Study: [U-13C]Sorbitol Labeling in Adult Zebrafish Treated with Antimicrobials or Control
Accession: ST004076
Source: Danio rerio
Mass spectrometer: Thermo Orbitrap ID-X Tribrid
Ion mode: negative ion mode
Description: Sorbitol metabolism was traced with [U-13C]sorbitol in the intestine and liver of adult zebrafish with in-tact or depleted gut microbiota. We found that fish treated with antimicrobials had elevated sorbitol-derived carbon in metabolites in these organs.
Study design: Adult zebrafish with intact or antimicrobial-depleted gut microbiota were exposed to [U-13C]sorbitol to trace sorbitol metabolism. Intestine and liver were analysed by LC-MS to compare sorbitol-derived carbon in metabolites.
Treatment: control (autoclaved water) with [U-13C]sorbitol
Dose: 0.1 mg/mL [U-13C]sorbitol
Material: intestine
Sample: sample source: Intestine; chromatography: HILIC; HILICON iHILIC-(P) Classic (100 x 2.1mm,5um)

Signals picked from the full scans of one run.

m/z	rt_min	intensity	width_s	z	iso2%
173.423	1.48	2.0e5	2	-	-
248.096	1.49	4.3e5	3	1	-
545.315	1.50	3.2e5	4	1	-
173.424	1.50	2.6e5	3	-	-
220.065	1.50	1.8e5	2	-	-
543.299	1.50	1.7e5	5	1	-
531.300	1.50	1.6e8	3	1	4
514.285	1.50	5.1e6	3	1	3
498.290	1.50	2.4e6	3	1	4
529.284	1.50	2.0e6	4	1	43
480.310	1.50	1.9e6	4	1	4
452.278	1.50	1.2e6	4	1	-
554.346	1.50	6.2e5	4	1	9
547.294	1.50	3.5e5	3	1	-
478.294	1.50	3.0e5	3	1	-
524.300	1.50	3.0e5	4	1	-
397.187	1.50	2.7e5	4	1	-
532.279	1.50	2.7e5	3	-	-
132.825	1.50	2.5e5	3	-	-
242.049	1.50	2.2e5	4	-	-
517.284	1.50	2.1e5	4	-	-
132.827	1.50	2.1e5	4	-	-
476.278	1.50	1.9e5	4	-	-
436.283	1.50	1.9e5	3	1	-
245.049	1.50	1.7e5	4	-	-
119.035	1.54	2.5e6	9	-	-
119.035	1.59	2.2e6	3	1	1
141.017	1.62	6.9e5	8	-	-
119.035	1.62	2.0e6	2	1	-
141.017	1.74	6.4e5	3	1	-
480.309	1.87	3.6e5	22	1	-
554.346	1.87	1.7e5	5	1	6
452.278	1.88	2.3e5	23	1	-
141.017	1.95	6.6e5	19	-	-
155.002	1.95	6.0e5	3	-	-
155.002	1.98	6.1e5	4	-	-
531.318	2.03	4.6e5	11	-	-
514.285	2.05	1.9e6	18	1	3
155.002	2.11	6.3e5	3	1	-
119.035	2.11	2.4e6	29	-	-
155.002	2.14	6.2e5	3	-	-
119.035	2.18	2.2e6	3	-	-
116.929	2.19	4.4e5	20	-	-
112.986	2.21	1.0e6	3	-	-
172.991	2.22	5.8e5	11	1	3
112.986	2.22	1.0e6	2	-	-
141.017	2.23	5.5e5	3	-	-
119.035	2.25	2.0e6	3	-	-
248.096	2.25	4.3e5	4	1	3
112.986	2.26	1.5e6	3	-	-
182.988	2.26	1.6e5	19	-	-
515.305	2.27	3.5e6	3	-	-
513.289	2.27	7.2e5	2	-	-
173.423	2.29	1.9e6	2	-	-
534.298	2.31	3.6e6	2	-	-
220.065	2.31	8.9e5	1	-	-
545.315	2.31	7.8e5	3	-	-
132.825	2.31	6.5e5	2	-	-
545.279	2.31	5.2e5	2	-	-
258.044	2.31	5.0e5	2	-	-
129.056	2.31	5.0e5	3	-	-
531.300	2.31	4.7e8	2	1	5
242.049	2.31	1.2e7	2	1	-
529.284	2.31	6.2e6	2	1	46
498.289	2.31	5.1e6	2	1	-
547.294	2.31	1.2e6	2	1	-
517.284	2.31	9.7e5	2	-	-
132.827	2.31	5.9e5	2	-	-
524.300	2.31	4.5e5	3	-	-
543.299	2.31	2.9e5	1	-	-
476.278	2.32	1.9e5	2	-	-
466.294	2.32	1.8e5	2	-	-
480.310	2.33	2.0e6	3	1	4
452.278	2.33	1.8e6	3	1	-
397.187	2.33	4.7e5	3	-	-
554.346	2.33	3.9e5	4	-	-
478.294	2.33	2.8e5	3	1	-
119.035	2.34	2.4e6	3	-	-
261.007	2.34	3.2e5	4	-	-
187.097	2.34	2.1e5	4	1	-
228.033	2.35	5.9e5	5	-	-
119.035	2.37	2.4e6	5	-	-
129.019	2.37	2.0e5	2	-	-
119.035	2.38	2.2e6	1	1	-
514.285	2.44	4.8e6	7	1	3
129.019	2.44	6.7e5	2	-	-
112.986	2.44	2.6e5	4	-	-
119.035	2.45	2.0e6	5	1	-
129.019	2.48	7.6e5	5	1	-
119.035	2.51	1.5e6	2	-	-
141.017	2.54	5.4e5	14	-	-
112.986	2.55	2.9e5	8	-	-
111.020	2.56	2.2e5	2	-	-
124.991	2.57	3.2e5	2	-	-
124.992	2.62	8.9e5	5	1	2
121.030	2.63	2.5e5	2	-	-
111.020	2.64	2.7e6	7	1	-
112.986	2.69	2.8e5	8	-	-
117.056	2.70	1.9e5	9	1	-
121.030	2.72	6.6e5	6	1	-
